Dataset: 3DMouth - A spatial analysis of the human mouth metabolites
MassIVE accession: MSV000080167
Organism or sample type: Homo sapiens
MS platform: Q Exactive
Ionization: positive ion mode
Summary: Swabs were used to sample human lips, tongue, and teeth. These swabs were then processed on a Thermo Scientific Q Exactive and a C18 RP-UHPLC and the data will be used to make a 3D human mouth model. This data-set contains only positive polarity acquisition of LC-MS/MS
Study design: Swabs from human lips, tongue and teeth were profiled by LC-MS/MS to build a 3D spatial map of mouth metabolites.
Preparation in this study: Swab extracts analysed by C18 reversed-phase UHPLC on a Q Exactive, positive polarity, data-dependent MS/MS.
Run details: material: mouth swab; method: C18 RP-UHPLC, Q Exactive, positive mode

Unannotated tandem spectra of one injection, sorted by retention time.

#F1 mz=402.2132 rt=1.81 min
123.1171 [24]  140.0699 [10]  145.0514 [23]  149.0728 [9]  167.1199 [10]  202.1073 [100]  203.1140 [12]  219.1161 [12]  237.1266 [4]  402.2121 [80]

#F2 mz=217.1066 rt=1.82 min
83.0497 [15]  89.0602 [9]  101.0601 [13]  111.0443 [49]  129.0547 [24]  155.0702 [100]  156.0736 [11]  173.0808 [66]  194.9434 [25]  217.1099 [90]

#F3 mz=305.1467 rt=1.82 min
139.0750 [11]  145.0737 [100]  155.0721 [9]  157.0848 [9]  189.0658 [31]  215.9040 [9]  253.8859 [34]  263.9072 [29]

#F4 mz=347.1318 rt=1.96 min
136.0623 [1]  141.8869 [1]  187.0583 [1]  215.0547 [1]  245.1018 [1]  259.0826 [2]  279.0846 [1]  289.1289 [1]  303.1096 [1]  347.1307 [100]

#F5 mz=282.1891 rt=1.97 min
88.0770 [9]  89.0611 [100]  133.0860 [48]  149.0710 [63]  167.0815 [39]  177.1122 [34]  193.1000 [9]  207.1160 [16]  214.0619 [8]  237.1343 [16]

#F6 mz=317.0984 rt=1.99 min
83.9107 [30]  84.9613 [33]  100.0769 [27]  102.0928 [64]  123.0930 [40]  198.8123 [28]  272.8553 [28]  273.1732 [28]  285.8964 [37]  299.1155 [100]

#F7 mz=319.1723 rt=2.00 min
319.1724 [100]

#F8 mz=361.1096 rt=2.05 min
86.0969 [8]  163.0296 [2]  187.0596 [2]  215.0538 [1]  245.0645 [1]  259.0829 [5]  273.0682 [6]  289.0944 [10]  290.0950 [1]  361.1098 [100]

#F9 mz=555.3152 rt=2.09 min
145.0736 [15]  189.0631 [7]  289.1072 [3]  289.1520 [100]  290.1555 [17]

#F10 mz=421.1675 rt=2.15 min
89.0606 [1]  100.0772 [1]  100.9576 [1]  116.1085 [1]  124.0965 [1]  155.0715 [2]  180.1111 [1]  363.1664 [1]  375.1655 [1]  421.1671 [100]

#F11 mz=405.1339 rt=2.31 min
155.0705 [36]  173.0833 [9]  245.0664 [8]  251.0831 [9]  273.0657 [14]  289.0951 [9]  319.1163 [100]  333.1213 [26]  361.1191 [7]  389.1815 [37]

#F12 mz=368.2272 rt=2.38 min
89.0611 [14]  151.0865 [58]  152.0901 [16]  173.0834 [10]  217.1070 [43]  239.0888 [100]  240.0964 [10]  275.0601 [34]  289.0410 [9]  293.0705 [57]

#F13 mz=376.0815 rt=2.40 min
146.0413 [8]  155.0467 [8]  178.9998 [10]  214.0673 [16]  236.0803 [100]  266.0446 [14]  271.0256 [7]  288.0293 [8]  289.0363 [9]  376.0812 [18]

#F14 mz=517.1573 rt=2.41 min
229.0381 [2]  273.0642 [3]  301.0591 [100]  302.0623 [15]  319.0696 [35]  320.0731 [5]

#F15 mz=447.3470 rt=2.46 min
229.0423 [4]  255.0576 [2]  301.0265 [5]  301.0590 [100]  302.0630 [6]  319.0696 [37]

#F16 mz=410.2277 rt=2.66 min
103.0769 [10]  155.0724 [39]  173.0810 [17]  213.1055 [18]  215.1213 [11]  217.1072 [15]  259.1075 [47]  260.1154 [11]  365.1704 [100]  366.1747 [25]

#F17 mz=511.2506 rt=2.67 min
510.2632 [3]  511.2515 [100]

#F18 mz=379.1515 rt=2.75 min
135.9454 [16]  175.9766 [23]  188.0795 [28]  205.9874 [26]  221.0009 [26]  239.0113 [12]  335.0318 [18]  353.0432 [53]  362.1219 [25]  379.1558 [100]

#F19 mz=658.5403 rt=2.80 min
135.9472 [13]  153.9558 [13]  175.9767 [41]  193.9904 [7]  205.9871 [100]  223.9974 [16]  266.0446 [40]  351.0474 [11]  379.0505 [11]  380.0403 [13]

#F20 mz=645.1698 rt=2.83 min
119.0017 [7]  145.0169 [7]  163.0276 [65]  181.0381 [17]  191.0225 [91]  192.0259 [5]  209.0331 [18]  365.0652 [100]  366.0684 [18]  383.0757 [19]

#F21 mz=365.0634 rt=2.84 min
84.9601 [8]  119.0017 [15]  137.0121 [7]  145.0170 [9]  163.0276 [97]  181.0381 [28]  191.0225 [100]  192.0257 [6]  209.0331 [20]  365.0653 [39]

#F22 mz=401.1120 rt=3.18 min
89.0615 [25]  103.0771 [34]  133.0859 [17]  147.1015 [11]  163.0277 [31]  181.0383 [8]  273.0643 [100]  274.0676 [13]  291.0748 [42]  401.1084 [39]

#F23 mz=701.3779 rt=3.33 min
133.8277 [1]  174.0604 [2]  215.1225 [1]  261.2383 [1]  701.3722 [100]

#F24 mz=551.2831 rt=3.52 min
282.1220 [1]  551.2831 [100]

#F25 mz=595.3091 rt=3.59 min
123.0934 [1]  595.3092 [100]

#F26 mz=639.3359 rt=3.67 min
638.3339 [11]  639.3354 [100]

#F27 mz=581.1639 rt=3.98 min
155.0701 [9]  163.0276 [20]  251.0799 [100]  252.0833 [11]  255.0536 [6]  259.1072 [6]  273.0641 [23]  361.1165 [69]  362.1199 [12]  581.1664 [21]

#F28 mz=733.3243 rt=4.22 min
87.0453 [3]  89.0612 [4]  103.0769 [7]  155.0724 [8]  217.1095 [3]  251.0844 [5]  361.1229 [5]  473.1988 [11]  499.2166 [6]  733.3243 [100]

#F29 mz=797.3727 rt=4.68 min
111.0443 [20]  155.0701 [100]  156.0733 [10]  173.0807 [26]  193.0970 [17]  217.1069 [22]  231.1125 [11]  259.1075 [46]  303.1337 [10]  797.3691 [21]

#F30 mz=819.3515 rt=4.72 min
89.0609 [1]  103.0769 [3]  111.0442 [4]  129.0564 [2]  155.0701 [20]  173.0810 [8]  217.1076 [7]  389.1878 [3]  433.2145 [1]  819.3519 [100]

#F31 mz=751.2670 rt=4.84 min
85.0773 [2]  103.0769 [3]  155.0723 [8]  217.1077 [3]  219.0798 [4]  251.0796 [4]  273.0640 [3]  361.1173 [4]  427.1349 [2]  751.2676 [100]

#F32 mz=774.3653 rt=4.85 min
111.0443 [18]  155.0701 [100]  173.0808 [35]  217.1068 [54]  219.0762 [62]  261.1329 [17]  281.1127 [17]  433.2064 [42]  434.2100 [11]  713.3126 [17]

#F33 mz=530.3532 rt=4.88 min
87.0454 [20]  89.0612 [28]  103.0757 [100]  133.0873 [11]  147.1015 [28]  149.0729 [15]  155.0706 [23]  173.0829 [6]  217.1093 [6]  239.1518 [11]

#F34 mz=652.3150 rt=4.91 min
111.0442 [18]  155.0701 [100]  156.0735 [47]  157.0750 [20]  173.0807 [23]  174.0840 [11]  217.1068 [25]  218.1101 [16]  219.1120 [10]  652.3141 [12]

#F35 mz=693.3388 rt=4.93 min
83.0496 [6]  111.0443 [15]  155.0701 [100]  156.0734 [9]  173.0807 [27]  217.1068 [29]  261.1328 [7]  649.3058 [12]  650.3090 [7]  693.3324 [7]

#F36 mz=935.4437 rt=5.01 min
155.0701 [1]  273.0693 [1]  935.4447 [100]

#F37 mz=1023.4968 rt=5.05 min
100.1313 [1]  116.0760 [1]  135.8861 [1]  155.0715 [1]  173.0826 [1]  183.7908 [1]  217.1098 [1]  857.1866 [1]  864.4078 [1]  1023.4959 [100]

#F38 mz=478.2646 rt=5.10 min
100.0534 [10]  111.0442 [21]  129.0563 [10]  155.0723 [100]  156.0758 [13]  173.0833 [33]  208.1011 [10]  217.1070 [32]  389.1804 [11]  433.2063 [45]

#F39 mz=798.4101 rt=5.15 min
111.0456 [14]  155.0701 [100]  156.0757 [11]  173.0807 [34]  217.1068 [31]  261.1328 [13]  433.2068 [16]  649.3062 [10]  693.3323 [16]  694.3376 [8]

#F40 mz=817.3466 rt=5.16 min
111.0443 [19]  149.0710 [24]  155.0702 [100]  173.0808 [31]  193.0970 [32]  217.1068 [29]  219.0763 [47]  259.1075 [23]  389.1801 [18]  450.1650 [32]

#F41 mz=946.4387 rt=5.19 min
111.0443 [16]  155.0702 [100]  156.0734 [8]  173.0808 [30]  217.1069 [42]  219.0762 [44]  261.1331 [10]  433.2065 [23]  649.3064 [11]  929.4119 [9]

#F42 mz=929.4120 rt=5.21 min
111.0443 [19]  155.0701 [100]  156.0734 [9]  173.0808 [31]  217.1068 [37]  219.0762 [43]  261.1329 [7]  389.1801 [7]  433.2065 [16]  649.3062 [6]

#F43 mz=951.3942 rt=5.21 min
155.0702 [2]  217.1109 [1]  219.0798 [1]  759.3574 [1]  777.3632 [1]  907.4032 [2]  908.4254 [1]  951.3935 [100]

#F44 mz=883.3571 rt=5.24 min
111.0456 [3]  155.0701 [22]  173.0809 [8]  217.1069 [8]  219.0762 [8]  389.1808 [4]  433.2058 [4]  709.3142 [2]  735.2935 [3]  883.3570 [100]

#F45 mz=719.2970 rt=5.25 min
89.0611 [2]  103.0760 [3]  111.0443 [3]  149.0728 [3]  155.0701 [15]  173.0811 [5]  207.1152 [1]  217.1069 [4]  675.3152 [3]  719.2980 [100]

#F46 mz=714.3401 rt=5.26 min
89.0610 [13]  111.0456 [26]  155.0701 [100]  173.0808 [50]  217.1069 [52]  219.0763 [40]  247.1078 [12]  261.1326 [11]  417.2115 [16]  433.2056 [16]

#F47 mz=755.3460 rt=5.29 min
103.0771 [1]  111.0443 [2]  155.0701 [11]  156.0760 [1]  173.0834 [3]  217.1073 [5]  261.1379 [1]  433.2150 [2]  649.3181 [1]  755.3450 [100]

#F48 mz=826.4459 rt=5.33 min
89.0602 [16]  111.0443 [27]  129.0547 [13]  155.0702 [100]  173.0808 [59]  217.1069 [31]  227.1272 [7]  261.1334 [10]  389.1797 [7]  809.4170 [12]

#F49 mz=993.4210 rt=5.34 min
107.0719 [17]  111.0457 [23]  155.0703 [77]  173.0810 [32]  217.1070 [56]  219.0764 [100]  281.1130 [38]  325.1456 [14]  433.2065 [18]  435.1837 [16]

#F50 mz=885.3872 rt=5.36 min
111.0443 [16]  155.0702 [100]  156.0736 [9]  173.0808 [37]  217.1069 [36]  219.0763 [45]  261.1331 [10]  325.1388 [7]  389.1803 [13]  433.2065 [12]

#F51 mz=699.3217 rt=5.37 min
111.0456 [8]  149.0712 [4]  155.0702 [28]  156.0735 [3]  173.0808 [12]  193.0970 [3]  217.1070 [11]  219.0769 [5]  433.2069 [3]  699.3193 [100]

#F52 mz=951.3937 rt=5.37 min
155.0722 [1]  543.2380 [1]  759.3420 [1]  777.3513 [1]  907.4042 [2]  908.4051 [1]  951.3934 [100]

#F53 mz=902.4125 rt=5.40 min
111.0443 [15]  155.0702 [100]  173.0809 [36]  217.1070 [42]  219.0762 [50]  261.1329 [12]  389.1802 [14]  433.2067 [16]  605.2805 [9]  885.3853 [10]

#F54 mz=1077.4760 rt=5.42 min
111.0443 [20]  149.0709 [28]  155.0702 [100]  173.0809 [27]  193.0971 [24]  217.1069 [34]  219.0763 [32]  259.1075 [31]  365.1704 [20]  433.2063 [13]

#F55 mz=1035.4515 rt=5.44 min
111.0458 [11]  149.0730 [12]  155.0703 [60]  156.0756 [12]  173.0833 [13]  193.1005 [10]  217.1102 [17]  219.0801 [19]  259.1115 [5]  1035.4508 [100]

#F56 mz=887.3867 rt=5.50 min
155.0704 [1]  887.3877 [100]

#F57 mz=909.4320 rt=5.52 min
83.0497 [6]  111.0443 [15]  155.0701 [100]  156.0734 [9]  173.0808 [25]  217.1069 [25]  261.1329 [7]  389.1802 [6]  433.2065 [7]  909.4318 [5]

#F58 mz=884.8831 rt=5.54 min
111.0443 [15]  155.0701 [100]  156.0735 [29]  173.0807 [19]  217.1068 [19]  251.0799 [12]  452.1798 [74]  452.6815 [42]  453.1825 [15]  867.4111 [28]

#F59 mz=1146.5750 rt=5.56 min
111.0456 [15]  123.0805 [9]  155.0703 [100]  156.0738 [7]  173.0809 [34]  217.1069 [32]  261.1329 [10]  389.1811 [9]  433.2071 [11]  821.3812 [12]

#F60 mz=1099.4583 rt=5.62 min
83.0505 [3]  111.0456 [5]  155.0702 [32]  173.0832 [10]  217.1069 [13]  219.0762 [11]  261.1380 [2]  389.1805 [4]  433.2061 [4]  1099.4564 [100]
